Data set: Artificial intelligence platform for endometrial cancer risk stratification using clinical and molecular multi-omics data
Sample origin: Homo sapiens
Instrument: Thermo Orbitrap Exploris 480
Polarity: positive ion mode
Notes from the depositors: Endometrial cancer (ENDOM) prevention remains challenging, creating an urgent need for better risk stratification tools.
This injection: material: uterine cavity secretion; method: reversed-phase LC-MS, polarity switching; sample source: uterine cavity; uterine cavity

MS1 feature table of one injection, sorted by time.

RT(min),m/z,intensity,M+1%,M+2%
7.88,95.086,1.6e6,-,-
7.88,93.037,1.6e6,-,-
7.88,369.206,1.5e6,-,-
7.88,417.339,1.4e6,-,-
7.88,268.264,1.2e6,-,-
7.88,156.138,1.2e6,-,-
7.88,198.185,1.2e6,-,-
7.90,423.331,1.4e7,17,-
7.90,674.960,1.3e7,75,-
7.90,461.660,9.9e6,78,-
7.90,245.227,8.7e6,21,-
7.90,354.312,7.0e6,21,-
7.90,518.324,4.9e6,42,-
7.90,260.238,4.1e6,-,-
7.90,399.250,3.5e6,-,-
7.90,251.237,3.1e6,-,-
7.90,76.053,3.0e6,-,-
7.90,261.222,2.7e6,-,-
7.90,703.988,1.4e6,-,-
7.90,147.157,1.2e6,-,-
7.90,334.214,1.0e6,-,-
7.91,73.552,1.1e7,-,-
7.91,806.582,7.8e6,47,-
7.91,73.608,4.6e6,-,-
7.91,898.611,3.5e6,61,-
7.91,666.416,3.2e6,-,-
7.91,458.322,2.4e6,-,-
7.91,412.309,2.2e6,-,-
7.91,682.476,2.1e6,-,-
7.91,288.200,1.7e6,-,-
7.91,463.647,1.7e6,-,-
7.91,145.133,1.2e6,-,-
7.92,109.101,1.1e6,-,-
7.93,448.342,1.1e7,-,-
7.93,133.142,6.4e6,-,-
7.93,71.162,6.3e6,-,-
7.93,500.277,4.3e6,-,-
7.93,236.165,3.2e6,-,-
7.93,135.084,2.7e6,-,-
7.93,358.367,2.5e6,-,-
7.93,312.363,1.5e6,-,-
7.94,90.091,5.4e6,-,-
7.94,644.403,4.8e6,68,-
7.94,854.582,4.7e6,53,-
7.94,235.238,4.4e6,-,-
7.94,524.827,3.0e6,-,-
7.94,87.100,1.4e6,-,-
7.95,490.290,9.4e6,-,-
7.95,622.389,7.5e6,-,-
7.95,810.556,6.7e6,41,-
7.95,627.899,4.7e6,-,-
7.95,637.948,3.7e6,-,-
7.96,600.376,6.6e6,-,-
7.96,589.385,3.8e6,50,-
7.96,960.594,3.7e6,63,-
7.97,335.279,1.3e7,-,-
7.97,574.316,1.0e7,52,-
7.97,357.261,6.8e6,-,-
7.97,579.271,5.3e6,-,-
7.97,605.886,4.9e6,-,-
7.97,352.306,4.5e6,-,-
7.97,616.436,3.2e6,-,-
7.97,559.392,2.2e6,-,-
7.98,916.568,7.3e6,49,-
7.98,502.814,4.7e6,-,-
7.99,318.240,1.2e7,-,-
7.99,480.801,9.2e6,51,-
7.99,578.363,8.5e6,-,-
7.99,766.531,7.0e6,-,-
7.99,593.921,5.1e6,-,-
7.99,583.872,4.3e6,-,-
7.99,578.393,2.7e6,-,-
8.01,872.542,1.3e7,45,-
8.01,556.381,5.7e6,-,-
8.01,567.372,5.0e6,-,-
8.02,458.788,1.3e7,-,-
8.02,556.351,8.7e6,109,-
8.02,722.504,8.6e6,-,-
8.02,120.529,5.5e6,-,-
8.03,545.359,7.2e6,-,-
8.04,534.337,1.4e7,44,-
8.04,436.775,1.4e7,63,-
8.04,115.637,9.8e6,-,-
8.04,1081.756,7.6e6,-,-
8.04,767.462,6.9e6,-,-
8.04,428.262,6.8e6,-,-
8.04,811.489,4.7e6,-,-
8.05,523.347,1.1e7,65,-
8.05,678.478,6.0e6,-,-
8.05,263.270,3.1e6,-,-
8.06,406.249,1.2e7,51,-
8.06,516.306,1.1e7,-,-
8.06,1017.633,8.2e6,-,-
8.07,512.324,1.3e7,-,-
8.07,1037.731,1.1e7,-,-
8.07,723.436,1.0e7,41,-
8.07,110.857,9.9e6,-,-
8.07,563.892,4.1e6,-,-
8.07,701.393,3.7e6,-,-
8.08,590.322,1.4e7,-,-
8.08,634.453,7.6e6,-,-
8.08,541.880,3.8e6,-,-
8.09,935.650,1.4e7,59,-
8.09,993.703,1.4e7,70,-
8.09,973.607,1.2e7,44,-
8.09,490.311,6.3e6,-,-
8.09,106.404,2.7e6,-,-
8.11,542.426,1.0e7,-,-
8.11,519.867,5.9e6,-,-
8.11,301.274,4.8e6,-,-
8.11,657.367,4.8e6,-,-
8.12,929.580,1.4e7,62,-
8.12,101.185,9.4e6,-,-
8.12,184.073,8.8e6,-,-
8.13,512.334,1.0e7,-,-
8.13,468.298,7.4e6,-,-
8.13,636.388,6.4e6,-,-
8.13,101.512,4.9e6,-,-
8.14,613.340,7.0e6,-,-
8.14,525.288,5.2e6,-,-
8.14,265.165,5.0e6,-,-
8.14,243.152,5.0e6,-,-
8.14,477.310,3.7e6,-,-
8.14,295.691,3.0e6,-,-
8.15,177.112,1.4e7,-,-
8.15,133.086,1.4e7,-,-
8.15,96.293,1.2e7,-,-
8.15,600.468,1.0e7,-,-
8.15,548.275,9.5e6,-,-
8.15,498.400,9.3e6,-,-
8.15,96.621,7.0e6,-,-
8.15,446.285,5.4e6,-,-
8.15,199.125,4.3e6,-,-
8.15,313.746,4.2e6,-,-
8.15,556.441,4.0e6,-,-
8.15,748.541,3.4e6,-,-
8.15,539.415,3.0e6,-,-
8.16,221.138,1.1e7,-,-
8.16,452.277,8.9e6,-,-
8.16,335.758,3.8e6,-,-
8.17,476.306,1.1e7,-,-
8.17,415.254,9.2e6,-,-
8.17,361.274,7.6e6,-,-
8.17,704.515,4.8e6,-,-
8.18,326.710,1.1e7,-,-
8.18,91.729,1.0e7,-,-
8.18,298.274,8.7e6,-,-
8.18,548.335,8.1e6,-,-
8.18,320.256,6.6e6,-,-
8.18,569.315,6.2e6,-,-
8.18,205.152,5.2e6,-,-
8.18,91.840,4.3e6,-,-
8.20,86.837,1.3e7,-,-
8.20,399.781,1.3e7,-,-
8.20,84.395,6.8e6,-,-
8.20,194.145,6.5e6,-,-
8.20,104.107,4.1e6,-,-
8.20,86.621,3.7e6,-,-
8.22,264.269,3.4e6,-,-
8.23,263.237,4.4e6,-,-
8.24,280.264,1.3e7,-,-
8.24,570.355,1.0e7,-,-
8.24,76.501,9.6e6,-,-
8.24,79.503,8.5e6,-,-
8.24,183.138,8.5e6,-,-
8.25,524.275,1.0e7,-,-
8.25,82.057,6.9e6,-,-
8.25,504.301,3.9e6,-,-
8.26,801.565,5.6e6,-,-
8.27,74.611,1.3e7,-,-
8.27,757.541,1.0e7,-,-
8.27,71.610,9.6e6,-,-
8.27,172.132,8.7e6,-,-
8.27,77.165,7.8e6,-,-
8.29,500.275,9.3e6,-,-
8.29,337.273,8.2e6,-,-
8.31,713.514,1.3e7,-,-
8.31,161.125,1.1e7,-,-
8.31,645.554,1.1e7,-,-
8.31,528.309,1.0e7,-,-
8.31,76.169,5.6e6,-,-
8.31,628.437,4.5e6,-,-
8.31,161.376,3.9e6,-,-
8.31,71.945,3.2e6,-,-
8.34,742.017,5.7e6,-,-
8.34,508.340,5.5e6,-,-
8.35,669.488,1.1e7,-,-
8.35,150.118,9.2e6,-,-
8.36,720.005,9.0e6,-,-
8.38,625.462,1.1e7,-,-
8.39,139.112,9.1e6,-,-
8.39,570.457,3.4e6,-,-
8.40,992.675,6.1e6,-,-
8.41,519.325,6.8e6,-,-
8.42,581.436,1.0e7,-,-
8.42,128.105,8.7e6,-,-
8.42,526.430,4.4e6,-,-
8.44,622.936,8.1e6,-,-
8.44,773.572,3.9e6,-,-
8.44,265.165,3.8e6,-,-
